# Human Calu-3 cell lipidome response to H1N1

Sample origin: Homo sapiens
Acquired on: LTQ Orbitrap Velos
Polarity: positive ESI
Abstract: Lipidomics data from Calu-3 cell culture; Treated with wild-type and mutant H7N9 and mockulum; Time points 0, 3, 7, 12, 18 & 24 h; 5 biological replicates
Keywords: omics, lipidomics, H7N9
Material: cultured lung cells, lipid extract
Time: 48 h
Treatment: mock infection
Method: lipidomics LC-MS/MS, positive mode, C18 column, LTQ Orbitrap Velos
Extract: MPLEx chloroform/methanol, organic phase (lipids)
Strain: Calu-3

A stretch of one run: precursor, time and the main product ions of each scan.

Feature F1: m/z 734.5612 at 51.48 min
m/z 184.0159=100; 184.9978=30; 186.0398=13

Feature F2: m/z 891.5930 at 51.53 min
m/z 447.8447=20; 548.8306=61; 625.8218=16; 629.2177=48; 709.8417=53; 757.2125=100; 827.3452=11; 831.7437=15; 873.8992=95

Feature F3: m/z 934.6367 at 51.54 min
m/z 286.9615=16; 360.0825=27; 369.6515=4; 372.9640=14; 549.7390=22; 668.6823=8; 679.5007=17; 751.6332=6; 803.2103=9; 822.1835=10; 875.5502=17; 890.5302=19; 916.5017=34; 934.6278=100

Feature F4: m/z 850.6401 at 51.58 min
m/z 184.0012=7; 434.8525=6; 490.3273=31; 491.3740=9; 510.5428=5; 543.0994=8; 564.4540=11; 565.1487=11; 596.3635=12; 606.7833=11; 625.7419=5; 665.5478=26; 683.4797=9; 727.5848=5; 752.5073=100; 764.6260=14; 791.4525=34; 792.5787=35; 833.6404=15

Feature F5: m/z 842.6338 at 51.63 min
m/z 183.9658=100; 502.4882=2; 503.3004=2; 514.4423=2; 544.3329=3; 555.0379=4; 556.4460=3; 558.4017=3; 562.2916=5; 588.5229=6; 604.5076=3; 657.6963=8; 659.5521=4; 701.5105=2; 782.5559=7; 783.5540=8; 798.7002=3; 824.8572=18; 825.4603=4

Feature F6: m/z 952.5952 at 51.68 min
m/z 392.4252=9; 441.1955=5; 443.1531=11; 578.4377=41; 583.2095=11; 594.4443=53; 603.2657=13; 605.4700=25; 610.7395=32; 691.6332=13; 692.9069=8; 758.5387=24; 822.7944=36; 879.7047=8; 892.7540=80; 927.5813=11; 934.8302=100; 936.0762=21

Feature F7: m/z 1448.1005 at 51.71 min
m/z 690.5900=88; 704.6349=12; 716.6173=3; 758.6224=100; 772.7277=18; 873.7222=4; 941.6489=8; 1389.0872=6

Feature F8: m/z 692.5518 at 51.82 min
m/z 184.1133=100; 185.1008=19; 186.1444=7; 252.2532=5; 327.4008=5; 345.1982=3; 351.3067=6; 352.4308=7; 369.2748=4; 383.3806=3; 392.2937=3; 450.5239=4; 451.4534=3; 464.4486=4; 478.0982=9; 508.5620=4; 609.6750=4; 648.6424=3; 649.7061=8; 669.2330=2; 673.7722=4

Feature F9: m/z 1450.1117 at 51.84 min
m/z 690.6034=67; 691.6112=68; 692.5844=13; 704.6238=11; 705.6221=10; 706.6687=4; 758.6379=76; 759.6186=100; 760.6411=20; 772.6833=13; 773.7092=16; 774.7155=3; 873.6570=4; 874.6991=5; 941.7937=6; 942.8195=9; 943.6735=4; 1390.1713=8; 1391.1000=3

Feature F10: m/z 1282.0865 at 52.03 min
m/z 573.2897=15; 574.7700=3; 592.6473=4; 601.1459=100; 618.9753=14; 673.1216=4; 690.8796=3; 772.7959=7; 784.5873=9; 786.4023=3; 801.0414=46; 807.7916=7; 816.5444=4; 949.6115=5; 1025.5314=6; 1112.6522=3; 1114.6666=3; 1222.0430=8; 1227.8618=6; 1238.9889=16; 1263.7520=13; 1264.9667=83

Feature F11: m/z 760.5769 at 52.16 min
m/z 184.0106=100; 185.0049=22; 186.0230=11

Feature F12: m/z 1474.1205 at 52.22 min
m/z 522.7064=4; 690.6470=100; 704.6449=14; 716.7396=13; 742.5964=5; 758.7992=15; 775.8677=2; 784.7173=81; 785.7122=3; 798.6776=20; 869.8373=5; 873.7069=5; 900.0586=2; 967.6700=16; 1292.2485=6; 1415.3693=19

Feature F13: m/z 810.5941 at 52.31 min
m/z 183.9840=82; 185.0328=13; 186.0691=8; 328.1064=3; 329.3665=4; 503.2105=3; 523.4069=4; 527.3344=4; 546.5482=3; 603.6694=5; 617.8084=3; 618.8237=10; 625.5758=7; 626.6191=5; 627.5628=9; 628.6886=14; 629.7106=45; 630.6659=100; 631.6469=10; 632.7090=6; 646.7201=3; 647.6685=14; 648.6360=54; 687.6019=3; 712.4996=8; 723.6765=8; 751.5399=13; 792.8275=4

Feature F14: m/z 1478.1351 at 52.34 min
m/z 691.5426=11; 692.6170=88; 693.5807=100; 694.5774=21; 706.6783=12; 707.6529=7; 720.5275=21; 730.7384=8; 731.6619=6; 732.5956=59; 734.6101=4; 746.7130=61; 758.5576=23; 759.5983=8; 760.6453=17; 784.6566=53; 785.5964=94; 786.6147=38; 787.6700=7; 798.6199=8; 799.6504=11; 800.6523=9; 929.6923=9; 967.5662=4; 968.7360=14; 969.6815=6; 1418.2990=8; 1419.1921=9

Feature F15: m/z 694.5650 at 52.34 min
m/z 124.9997=3; 184.0730=100; 185.0767=28; 186.0774=13

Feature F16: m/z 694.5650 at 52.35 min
m/z 184.0632=11; 185.1307=5; 327.1540=2; 329.1182=1; 345.1502=3; 346.2621=2; 351.3247=4; 373.3656=2; 387.1309=1; 430.2004=3; 431.3499=9; 455.2569=3; 538.3845=3; 548.4190=3; 570.5555=2; 571.4305=7; 649.4492=2; 650.6351=2; 651.6597=6; 662.3167=5; 694.5740=100

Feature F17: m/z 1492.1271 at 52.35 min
m/z 706.6030=6; 707.6101=5; 732.5637=20; 733.6147=22; 734.5884=6; 746.5995=100; 747.6115=6; 758.6228=26; 759.6042=22; 760.6270=20; 772.5997=4; 773.6052=4; 784.6370=8; 785.6071=9; 786.6649=4; 929.6714=5; 1432.1429=3; 1433.1998=4

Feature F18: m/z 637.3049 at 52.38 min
m/z 105.0550=3; 199.8972=4; 276.7133=4; 337.0245=5; 389.9997=4; 393.0840=11; 393.2927=4; 408.9018=4; 456.7557=5; 469.1072=5; 525.1798=43; 552.5520=5; 581.2418=100; 602.3264=4; 637.3018=12

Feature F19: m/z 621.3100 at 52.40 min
m/z 149.1031=19; 214.7720=12; 223.2070=15; 227.0618=15; 241.0787=14; 243.1913=33; 245.1529=15; 248.0728=8; 279.0750=6; 280.2234=14; 321.0856=19; 335.1926=22; 337.3710=9; 353.2176=6; 433.1478=6; 509.2046=59; 565.3325=100; 590.2672=19; 591.5956=22; 602.5892=5; 603.4921=12; 606.0239=7

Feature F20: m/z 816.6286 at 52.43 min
m/z 184.0794=100; 464.9111=5; 506.4473=4; 550.3792=25; 716.6680=6; 756.5939=4; 757.3712=4; 798.7966=5

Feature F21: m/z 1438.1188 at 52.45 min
m/z 690.5903=12; 691.6572=18; 692.6174=100; 704.7706=3; 705.6466=2; 706.6243=11; 746.6376=87; 747.6312=20; 748.5836=4; 760.6072=16; 761.7262=3; 875.6442=4; 929.7208=11; 930.6312=2; 1378.9535=6

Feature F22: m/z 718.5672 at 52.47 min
m/z 184.0161=100; 185.0854=18; 477.3785=2; 657.6864=3; 658.5439=3

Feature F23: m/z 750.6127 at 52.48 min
m/z 95.0859=3; 97.1014=3; 124.9994=2; 184.0729=100; 185.0766=30; 186.0774=30; 187.0814=6; 495.2930=4; 497.3067=3; 652.4805=3

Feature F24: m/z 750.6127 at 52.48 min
m/z 184.0691=100; 185.1544=44; 186.0571=39; 365.4178=7; 390.3372=50; 458.1695=6; 464.4980=11; 478.4232=21; 485.2469=7; 495.3473=28; 535.5483=14; 564.7460=23; 565.6525=11; 567.3629=8; 609.6383=58; 629.6093=23; 652.6323=23; 653.6115=17; 690.4801=15; 721.5641=19; 732.7117=38; 733.6483=23; 742.5710=17

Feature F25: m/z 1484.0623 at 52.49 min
m/z 601.5674=100; 602.2167=2; 692.6711=14; 693.7020=10; 694.7034=2; 716.5878=3; 742.5507=84; 767.6172=3; 768.6448=4; 790.6364=7; 791.6429=8; 792.6519=9; 805.7070=3

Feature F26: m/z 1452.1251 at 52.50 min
m/z 692.6501=89; 693.6436=100; 694.6451=19; 705.7494=2; 706.6420=13; 707.6445=11; 708.6353=3; 746.6107=6; 747.7033=2; 758.6677=63; 759.6595=73; 760.6287=23; 761.6525=2; 772.6642=12; 773.6176=17; 774.6732=4; 875.6902=4; 876.7811=5; 941.7181=8; 942.7465=14; 943.7605=3; 1392.1658=8; 1393.2521=4

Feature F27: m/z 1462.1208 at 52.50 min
m/z 692.7007=8; 693.6633=6; 704.7230=5; 716.6310=81; 717.6968=2; 730.6329=14; 746.6170=100; 758.6241=8; 760.6313=15; 768.5822=9; 769.6753=8; 770.6938=3; 772.6143=2; 899.7252=4; 929.6931=8; 941.6915=3; 1403.1641=4

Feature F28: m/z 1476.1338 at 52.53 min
m/z 690.6213=6; 691.6213=7; 692.6165=100; 706.6512=10; 716.5956=10; 717.6846=7; 718.5670=4; 758.6510=9; 759.7472=11; 760.6833=4; 784.6178=90; 785.6598=11; 786.6533=3; 798.7128=19; 799.7546=2; 875.6307=3; 967.6693=15; 968.8771=2; 1417.1833=7

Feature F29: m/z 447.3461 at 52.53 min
m/z 141.1080=72; 149.1470=5; 289.2005=100; 307.2464=37

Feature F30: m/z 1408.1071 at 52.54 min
m/z 690.6006=3; 691.6396=5; 692.5980=100; 706.6119=12; 716.5724=71; 717.6018=6; 718.6716=2; 730.6021=14; 875.6677=5; 899.5658=8; 1348.9761=5

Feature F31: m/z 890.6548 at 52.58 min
m/z 464.3487=3; 488.7021=3; 547.9668=29; 548.6702=40; 566.5286=7; 705.4908=8; 779.8256=6; 831.6918=48; 832.8993=25; 835.5809=100; 855.5165=3; 872.7823=96

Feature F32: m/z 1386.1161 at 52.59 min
m/z 692.5820=83; 693.6188=100; 694.6167=28; 706.6115=13; 707.6206=17; 708.5958=4; 875.6924=7; 876.6918=10; 877.7223=3; 1326.0930=3; 1327.1689=3

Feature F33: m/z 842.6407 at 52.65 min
m/z 184.0608=100; 185.1554=33; 279.3164=23; 281.3273=26; 309.0723=19; 504.2402=36; 556.6088=8; 586.9851=18; 602.6562=41; 603.5964=48; 657.8478=42; 667.8058=18; 775.8555=37; 806.3080=19; 815.4232=13; 824.6946=97

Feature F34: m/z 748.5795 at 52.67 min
m/z 184.0162=100; 184.9635=27; 185.9467=7; 385.3956=3; 623.6431=5; 624.6158=14

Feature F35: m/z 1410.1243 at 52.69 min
m/z 479.4864=2; 691.2118=3; 692.6785=100; 693.6211=98; 694.8066=34; 706.7764=10; 707.7426=12; 708.7023=9; 716.6949=36; 717.6118=69; 718.6852=47; 730.6474=15; 731.6715=16; 732.7070=3; 875.7950=10; 876.7277=4; 877.8074=5; 899.7041=8; 900.7494=10; 901.8073=6; 1067.1918=2; 1351.1641=18

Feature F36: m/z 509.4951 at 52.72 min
m/z 109.0915=7; 113.0587=24; 123.1435=2; 127.1518=27; 133.1686=8; 138.9745=3; 140.9604=7; 151.1399=6; 155.1274=12; 169.0734=16; 198.0329=7; 211.2096=22; 223.0054=5; 225.1884=29; 239.2895=4; 253.2778=22; 263.2202=25; 269.2521=18; 271.1573=4; 281.2592=100; 312.2285=10; 345.0410=8; 421.4783=12; 422.4580=19

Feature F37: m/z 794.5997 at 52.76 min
m/z 183.9696=100; 184.9881=28; 185.9928=10; 611.6401=11; 653.5712=7; 735.5284=77

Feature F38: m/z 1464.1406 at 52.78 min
m/z 692.5559=100; 693.5825=2; 706.6640=15; 716.6029=23; 717.5829=26; 718.6105=19; 730.5909=3; 731.7251=4; 732.7336=5; 745.9867=2; 746.6240=33; 747.5911=29; 748.6025=7; 758.5829=2; 760.6101=6; 761.6416=6; 772.6033=80; 773.5775=6; 786.6601=15; 875.7317=4; 929.6768=3; 930.7451=2; 955.7092=10; 1404.0956=3; 1405.2227=8

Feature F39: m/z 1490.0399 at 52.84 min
m/z 364.2269=9; 385.2958=7; 601.5770=40; 602.5875=39; 706.7294=12; 716.6001=18; 717.5911=34; 718.6453=100; 719.6459=30; 731.8085=6; 732.6343=26; 733.6207=8; 742.6104=42; 743.5801=32; 746.6787=7; 748.6245=42; 749.6455=28; 758.6715=19; 759.6068=7; 772.6335=78; 773.6389=61; 774.6793=31; 784.6495=15; 785.7092=8; 786.6851=15; 787.8143=11; 955.7150=17; 1432.2156=7

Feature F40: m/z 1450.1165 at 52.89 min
m/z 690.6191=3; 692.5850=100; 693.5853=3; 706.5980=9; 716.5670=4; 717.6085=6; 718.5504=10; 732.6023=11; 733.6675=6; 746.7059=2; 756.6776=2; 757.7858=4; 758.5857=72; 759.4844=3; 772.6387=14; 875.5997=3; 941.7361=9; 1391.1328=5

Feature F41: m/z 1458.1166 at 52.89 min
m/z 692.5651=100; 706.5958=10; 716.6675=8; 742.5931=11; 766.6313=75; 767.6166=3; 780.6173=16; 875.7241=4; 949.6543=9; 1399.1925=5

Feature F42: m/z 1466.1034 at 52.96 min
m/z 692.6116=76; 693.6185=100; 694.5941=21; 706.6243=15; 707.6385=10; 718.6566=25; 719.6038=27; 720.6428=11; 732.5135=4; 733.7117=7; 746.6079=19; 747.6199=20; 748.6439=10; 760.7025=4; 761.6840=4; 762.7689=4; 772.6416=52; 773.6090=80; 774.7585=21; 786.6647=13; 787.6254=16; 788.7555=5; 930.7698=5; 955.7769=4; 956.7653=14; 957.7971=3; 1406.1949=7; 1407.1649=6

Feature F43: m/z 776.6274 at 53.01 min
m/z 184.0728=100; 185.0763=22; 186.0774=19; 187.0798=5; 605.5232=3

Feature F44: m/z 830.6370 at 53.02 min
m/z 184.1142=8; 297.0338=6; 488.2902=3; 489.3336=7; 518.3191=5; 519.6972=14; 520.4969=5; 521.2058=5; 533.5460=12; 534.2582=13; 535.1919=25; 589.2606=6; 612.6418=5; 646.5325=6; 647.5228=31; 648.5704=3; 769.6520=5; 771.5618=100; 806.3146=10; 812.9606=4

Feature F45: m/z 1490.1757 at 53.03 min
m/z 601.5532=10; 716.6575=19; 717.6506=18; 718.6197=100; 719.7707=4; 730.6942=4; 731.7496=4; 732.6434=12; 742.6063=10; 743.6621=3; 747.6422=3; 748.6118=9; 758.6244=3; 772.6619=89; 773.6635=24; 774.7003=6; 786.6967=17; 787.7566=3; 955.6956=12; 1431.1749=5

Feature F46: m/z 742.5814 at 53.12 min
m/z 183.9893=58; 476.4024=5; 601.5612=100; 681.4937=2; 682.5140=23; 683.5885=9

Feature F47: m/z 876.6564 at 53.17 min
m/z 219.8858=6; 337.3725=15; 435.1867=23; 466.3777=26; 504.5660=12; 507.3239=23; 520.4658=9; 560.6931=15; 566.4736=22; 592.0495=25; 594.0690=12; 605.4807=78; 691.6107=100; 692.2273=19; 707.5635=30; 753.0570=19; 789.5116=22; 794.8661=26; 818.7521=17; 858.8344=32

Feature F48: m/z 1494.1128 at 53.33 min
m/z 718.6063=46; 719.6368=100; 720.7289=88; 721.6707=34; 733.7722=19; 734.6465=34; 735.6080=21; 747.6742=9; 758.6675=27; 759.6160=31; 760.6891=11; 772.6021=18; 773.7058=68; 774.6321=74; 775.7281=42; 776.7474=18; 787.8819=12; 788.8588=11; 957.7734=19; 958.6853=11; 1109.5833=21; 1110.5223=10; 1123.2556=14; 1134.2101=31; 1135.1334=33; 1135.9894=9; 1434.3356=12; 1435.2465=9

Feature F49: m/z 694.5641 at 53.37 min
m/z 124.9999=3; 184.0731=100; 185.0768=28; 186.0775=12

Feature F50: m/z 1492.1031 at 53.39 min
m/z 718.6216=58; 719.6314=100; 720.6381=50; 721.6239=11; 731.7931=6; 732.7471=10; 733.6389=12; 734.6437=45; 735.6235=11; 745.6606=6; 746.6646=8; 748.7207=7; 758.6013=65; 759.6702=14; 772.7059=46; 773.6331=88; 774.7146=55; 775.7933=5; 786.7605=8; 787.7092=12; 788.6318=16; 956.7816=12; 957.6528=12; 1108.8010=11; 1133.3802=9; 1134.2401=9; 1432.6893=5; 1433.3118=12

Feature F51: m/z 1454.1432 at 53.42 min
m/z 718.6619=84; 719.6564=100; 720.6593=23; 732.6957=9; 733.6895=12; 734.6847=56; 735.6464=64; 736.6454=15; 748.6519=11; 749.6749=14; 750.7382=3; 901.7791=3; 902.6810=3; 917.7460=5; 918.7205=11; 919.6945=4; 1394.1587=7; 1395.2565=3
